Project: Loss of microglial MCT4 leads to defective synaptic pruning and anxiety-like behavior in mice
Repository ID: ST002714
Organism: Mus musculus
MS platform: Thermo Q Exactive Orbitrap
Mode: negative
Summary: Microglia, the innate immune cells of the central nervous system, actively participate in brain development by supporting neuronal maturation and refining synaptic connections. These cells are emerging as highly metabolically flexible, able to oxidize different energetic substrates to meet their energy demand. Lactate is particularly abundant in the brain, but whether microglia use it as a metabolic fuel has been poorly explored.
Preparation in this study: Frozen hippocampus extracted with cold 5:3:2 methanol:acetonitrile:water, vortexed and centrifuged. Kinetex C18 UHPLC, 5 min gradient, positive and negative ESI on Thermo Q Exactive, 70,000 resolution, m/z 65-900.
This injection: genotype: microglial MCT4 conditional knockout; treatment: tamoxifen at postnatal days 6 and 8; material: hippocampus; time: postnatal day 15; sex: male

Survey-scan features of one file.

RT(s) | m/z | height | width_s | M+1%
43 | 186.019 | 2.3e4 | 2 | -
43 | 135.893 | 2.3e4 | 3 | -
43 | 176.935 | 2.1e4 | 3 | -
43 | 196.894 | 2.1e4 | 3 | -
43 | 287.008 | 1.5e4 | 3 | -
43 | 197.974 | 1.4e4 | 3 | -
43 | 96.965 | 1.2e4 | 2 | -
43 | 132.899 | 1.1e4 | 2 | -
43 | 138.979 | 9.9e3 | 2 | -
44 | 160.976 | 7.9e4 | 3 | -
44 | 174.991 | 6.9e4 | 3 | -
44 | 161.099 | 6.5e4 | 7 | -
44 | 132.980 | 6.1e4 | 3 | -
44 | 90.970 | 5.8e4 | 2 | -
44 | 146.960 | 4.0e4 | 3 | -
44 | 104.985 | 3.7e4 | 2 | -
44 | 118.965 | 3.3e4 | 3 | -
44 | 95.979 | 3.0e4 | 5 | -
44 | 76.968 | 2.7e4 | 4 | -
44 | 172.957 | 2.5e4 | 4 | -
44 | 194.905 | 2.5e4 | 3 | -
44 | 174.946 | 2.3e4 | 4 | -
44 | 289.055 | 1.9e4 | 3 | -
44 | 177.967 | 1.8e4 | 5 | -
44 | 146.996 | 1.7e4 | 2 | -
44 | 187.009 | 1.4e4 | 2 | -
44 | 168.948 | 1.3e4 | 2 | -
44 | 164.894 | 1.2e4 | 4 | -
44 | 189.007 | 1.2e4 | 2 | -
44 | 193.962 | 1.1e4 | 2 | -
44 | 218.006 | 7.6e3 | 2 | -
44 | 157.012 | 9.9e4 | 2 | -
44 | 168.027 | 9.4e4 | 2 | -
44 | 188.971 | 8.2e4 | 3 | -
44 | 167.043 | 6.9e4 | 3 | -
44 | 176.043 | 5.8e4 | 2 | -
44 | 163.999 | 4.9e4 | 4 | -
44 | 108.995 | 4.4e4 | 3 | -
44 | 118.950 | 4.2e4 | 2 | -
44 | 369.021 | 3.1e4 | 2 | -
44 | 192.036 | 3.0e4 | 1 | -
44 | 255.012 | 2.7e4 | 4 | -
44 | 216.928 | 2.5e4 | 2 | -
44 | 174.955 | 2.4e4 | 4 | -
44 | 154.011 | 2.2e4 | 2 | -
44 | 161.992 | 2.1e4 | 1 | -
44 | 221.957 | 1.9e4 | 6 | -
44 | 256.991 | 1.7e4 | 2 | -
44 | 202.048 | 1.6e4 | 2 | -
44 | 201.024 | 1.4e4 | 6 | -
44 | 173.015 | 1.2e4 | 5 | -
45 | 204.970 | 6.5e4 | 2 | -
45 | 134.972 | 4.7e4 | 2 | -
45 | 115.000 | 3.2e4 | 2 | -
45 | 207.998 | 2.8e4 | 3 | -
45 | 185.090 | 2.2e4 | 2 | -
45 | 240.996 | 2.1e4 | 5 | -
45 | 222.014 | 1.5e4 | 4 | -
45 | 236.004 | 1.3e4 | 4 | -
45 | 220.887 | 9.8e4 | 2 | -
45 | 116.958 | 9.8e4 | 2 | -
45 | 162.967 | 9.1e4 | 2 | -
45 | 222.902 | 8.8e4 | 2 | -
45 | 160.948 | 8.6e4 | 2 | -
45 | 166.935 | 7.6e4 | 2 | -
45 | 220.944 | 7.5e4 | 2 | -
45 | 288.874 | 7.3e4 | 1 | -
45 | 274.916 | 6.9e4 | 2 | -
45 | 164.956 | 6.9e4 | 2 | -
45 | 176.983 | 5.3e4 | 3 | -
45 | 180.951 | 4.7e4 | 2 | -
45 | 178.972 | 4.1e4 | 4 | -
45 | 288.932 | 3.8e4 | 3 | -
45 | 300.953 | 3.2e4 | 2 | -
45 | 304.848 | 3.0e4 | 2 | -
45 | 191.994 | 2.7e4 | 3 | -
45 | 130.974 | 2.3e4 | 2 | -
45 | 102.955 | 1.6e4 | 3 | -
45 | 251.989 | 1.3e4 | 2 | -
45 | 302.948 | 1.2e4 | 2 | -
45 | 182.967 | 8.4e4 | 7 | -
45 | 332.901 | 7.4e4 | 2 | -
45 | 316.927 | 7.0e4 | 2 | -
45 | 290.890 | 6.9e4 | 2 | -
45 | 318.885 | 6.8e4 | 2 | -
45 | 302.911 | 6.3e4 | 2 | -
45 | 330.942 | 5.1e4 | 3 | -
45 | 236.939 | 4.4e4 | 2 | -
45 | 246.981 | 4.2e4 | 3 | -
45 | 234.981 | 4.1e4 | 3 | -
45 | 304.906 | 3.7e4 | 2 | -
45 | 400.888 | 3.5e4 | 2 | -
45 | 318.942 | 3.5e4 | 3 | -
45 | 220.965 | 2.9e4 | 2 | -
45 | 372.893 | 2.8e4 | 2 | -
45 | 236.917 | 2.5e4 | 2 | -
45 | 316.984 | 2.3e4 | 2 | -
45 | 388.867 | 2.1e4 | 2 | -
45 | 398.930 | 2.0e4 | 2 | -
45 | 314.968 | 1.8e4 | 3 | -
45 | 252.896 | 1.7e4 | 2 | -
45 | 207.968 | 1.6e4 | 7 | -
45 | 159.113 | 1.2e4 | 4 | -
46 | 262.955 | 7.8e4 | 3 | -
46 | 278.929 | 6.5e4 | 6 | -
46 | 250.955 | 6.3e4 | 6 | -
46 | 346.916 | 5.6e4 | 5 | -
46 | 248.996 | 5.3e4 | 3 | -
46 | 128.995 | 5.1e4 | 5 | -
46 | 332.958 | 4.7e4 | 3 | -
46 | 229.059 | 4.6e4 | 6 | -
46 | 180.972 | 4.4e4 | 5 | -
46 | 334.916 | 3.8e4 | 6 | -
46 | 414.904 | 3.5e4 | 2 | -
46 | 344.958 | 3.2e4 | 3 | -
46 | 430.878 | 3.2e4 | 5 | -
46 | 416.919 | 2.8e4 | 4 | -
46 | 496.906 | 2.2e4 | 3 | -
46 | 346.937 | 2.1e4 | 4 | -
46 | 482.891 | 2.0e4 | 2 | -
46 | 331.000 | 1.8e4 | 3 | -
46 | 412.945 | 1.8e4 | 2 | -
46 | 276.991 | 9.4e4 | 3 | -
46 | 348.932 | 7.1e4 | 5 | -
46 | 346.974 | 6.8e4 | 4 | -
46 | 360.989 | 5.1e4 | 3 | -
46 | 430.935 | 4.9e4 | 4 | -
46 | 360.932 | 4.4e4 | 4 | -
46 | 428.919 | 4.0e4 | 3 | -
46 | 444.893 | 3.5e4 | 4 | -
46 | 263.012 | 3.4e4 | 3 | -
46 | 594.883 | 2.9e4 | 2 | -
46 | 442.935 | 2.4e4 | 2 | -
46 | 458.910 | 2.3e4 | 3 | -
46 | 428.977 | 2.2e4 | 2 | -
46 | 510.922 | 2.0e4 | 2 | -
46 | 580.868 | 1.9e4 | 3 | -
46 | 414.961 | 1.8e4 | 2 | -
46 | 442.956 | 1.5e4 | 2 | -
46 | 676.886 | 1.5e4 | 2 | -
47 | 264.971 | 8.4e4 | 4 | -
47 | 278.986 | 7.9e4 | 4 | -
47 | 227.101 | 5.6e4 | 4 | -
47 | 458.966 | 3.4e4 | 2 | -
47 | 373.010 | 3.3e4 | 3 | -
47 | 526.896 | 3.2e4 | 3 | -
47 | 456.972 | 2.8e4 | 3 | -
47 | 387.026 | 2.7e4 | 2 | -
47 | 512.880 | 2.7e4 | 4 | -
47 | 444.914 | 1.6e4 | 4 | -
47 | 171.026 | 1.5e4 | 3 | -
47 | 540.933 | 1.4e4 | 2 | -
47 | 442.992 | 1.4e4 | 2 | -
47 | 444.950 | 5.0e4 | 3 | -
47 | 360.953 | 4.6e4 | 3 | -
47 | 262.976 | 4.1e4 | 4 | -
47 | 470.987 | 3.6e4 | 2 | -
47 | 358.995 | 3.0e4 | 3 | -
47 | 362.911 | 2.9e4 | 5 | -
47 | 608.899 | 2.1e4 | 2 | -
47 | 692.860 | 1.7e4 | 2 | -
47 | 582.979 | 1.6e4 | 2 | -
47 | 652.925 | 1.6e4 | 2 | -
47 | 364.945 | 1.4e4 | 2 | -
47 | 544.850 | 1.1e4 | 3 | -
48 | 488.919 | 9.8e4 | 3 | -
48 | 278.950 | 9.5e4 | 4 | -
48 | 374.968 | 8.9e4 | 3 | -
48 | 376.963 | 8.8e4 | 4 | -
48 | 376.927 | 8.2e4 | 3 | -
48 | 486.961 | 8.1e4 | 3 | -
48 | 472.945 | 7.7e4 | 3 | -
48 | 516.950 | 7.5e4 | 2 | 16
48 | 586.896 | 5.7e4 | 2 | -
48 | 460.924 | 5.7e4 | 4 | -
48 | 570.923 | 5.3e4 | 3 | -
48 | 474.903 | 4.9e4 | 3 | -
48 | 584.938 | 4.7e4 | 3 | -
48 | 474.940 | 4.7e4 | 3 | -
48 | 500.977 | 4.5e4 | 3 | -
48 | 458.930 | 3.7e4 | 4 | -
48 | 556.907 | 3.6e4 | 3 | -
48 | 568.964 | 3.5e4 | 2 | -
48 | 614.928 | 3.5e4 | 2 | -
48 | 610.857 | 3.2e4 | 3 | -
48 | 624.873 | 3.1e4 | 2 | -
48 | 243.075 | 3.1e4 | 4 | -
48 | 682.915 | 3.0e4 | 2 | -
48 | 668.900 | 2.8e4 | 2 | -
48 | 528.854 | 2.8e4 | 4 | -
48 | 598.954 | 2.7e4 | 2 | -
48 | 554.949 | 2.7e4 | 2 | -
48 | 684.873 | 2.6e4 | 2 | -
48 | 485.002 | 2.4e4 | 2 | -
48 | 558.903 | 2.2e4 | 3 | -
48 | 116.977 | 2.1e4 | 7 | -
48 | 666.941 | 2.0e4 | 2 | -
48 | 558.865 | 1.9e4 | 2 | -
48 | 694.817 | 1.9e4 | 3 | -
48 | 542.891 | 1.6e4 | 3 | -
